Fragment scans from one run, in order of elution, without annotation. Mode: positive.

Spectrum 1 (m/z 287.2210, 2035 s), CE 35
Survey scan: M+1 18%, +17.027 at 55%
Strong (50-100%):
269.1420
Medium (10-50%):
107.1069	110.8683	125.0348	173.1949	175.0483	186.9664	199.0222	224.9954	229.2450	241.2145	270.1281	271.1927
Weak (0-10%):
108.9909	127.0836	145.0912	149.1878	158.8301	161.0021	188.1458	193.0087	204.7754	222.7950	243.1517	244.0568	245.1793	260.9341	268.2174

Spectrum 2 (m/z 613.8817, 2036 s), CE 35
Strong (50-100%):
494.3130	596.3517
Medium (10-50%):
514.0634	578.5409	597.1584

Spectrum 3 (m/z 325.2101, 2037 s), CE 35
Strong (50-100%):
269.1414
Medium (10-50%):
268.1165
Weak (0-10%):
212.1739	212.9917	278.9424	280.0377	282.9102	283.9708	307.2353

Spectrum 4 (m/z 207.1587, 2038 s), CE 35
Strong (50-100%):
151.0350
Medium (10-50%):
88.9598	132.9154	145.0538
Weak (0-10%):
100.8986	107.0508	137.0528	163.0377	166.0133	179.0446	189.1703	190.9987

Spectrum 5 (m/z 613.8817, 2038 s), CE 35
Strong (50-100%):
417.4430	540.9820	568.2770
Medium (10-50%):
515.7896	523.9632	538.0499	551.0609	555.1511	591.9471	596.2098	597.3410

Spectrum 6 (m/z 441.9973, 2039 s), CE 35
Strong (50-100%):
368.7443	387.3475	396.1626	397.7617
Medium (10-50%):
332.2625	338.0159	367.9031	404.8873	425.2845	432.9154

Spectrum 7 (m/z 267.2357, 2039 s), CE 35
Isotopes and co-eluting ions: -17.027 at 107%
Strong (50-100%):
249.1119
Medium (10-50%):
97.0216	98.8755	111.0625	151.0209	210.9904	220.9953	231.2049	235.1600	249.9787	251.0254
Weak (0-10%):
81.1106	94.8962	99.9181	109.0403	121.0434	133.0388	137.1834	145.0408	149.0366	154.9219	169.1222	209.0806	225.1893	225.9343	239.2073	252.2850	265.1004

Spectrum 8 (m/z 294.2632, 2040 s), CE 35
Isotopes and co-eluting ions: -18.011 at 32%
Strong (50-100%):
249.0516
Weak (0-10%):
231.0451	253.0292	276.0628	276.9454

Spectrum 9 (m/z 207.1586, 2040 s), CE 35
Strong (50-100%):
150.9993
Medium (10-50%):
88.9877	133.0211	145.0555	189.1587
Weak (0-10%):
62.8864	101.0442	107.1096	109.0872	119.0026	122.9806	135.0202	137.0907	163.1163	186.0812

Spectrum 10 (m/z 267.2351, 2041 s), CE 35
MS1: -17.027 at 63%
Strong (50-100%):
249.0740	250.1669
Medium (10-50%):
81.0142	95.0136	96.9207	108.9885	123.1258	168.9075	206.9457	211.0935	225.1119	234.9382	251.0155
Weak (0-10%):
82.9503	124.9423	137.0360	148.9140	153.1922	163.0608	171.0012	179.0576	185.1357	186.0556	197.2378	209.1183	220.9278	231.1586	252.1394

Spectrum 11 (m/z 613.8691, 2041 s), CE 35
Strong (50-100%):
357.0467	554.0781	583.8668
Medium (10-50%):
221.2278	542.8264	568.2825	573.0267	585.1334

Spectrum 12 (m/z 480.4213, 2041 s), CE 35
Strong (50-100%):
444.4307	461.2068	461.9672
Medium (10-50%):
241.2767	283.0103	305.0887	321.1060	346.8506	367.0427	416.6848	471.9171

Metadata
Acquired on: LTQ-FT (Thermo Fisher Scientific)
Sample: blank injection
Project: LC-MS analysis of parsley
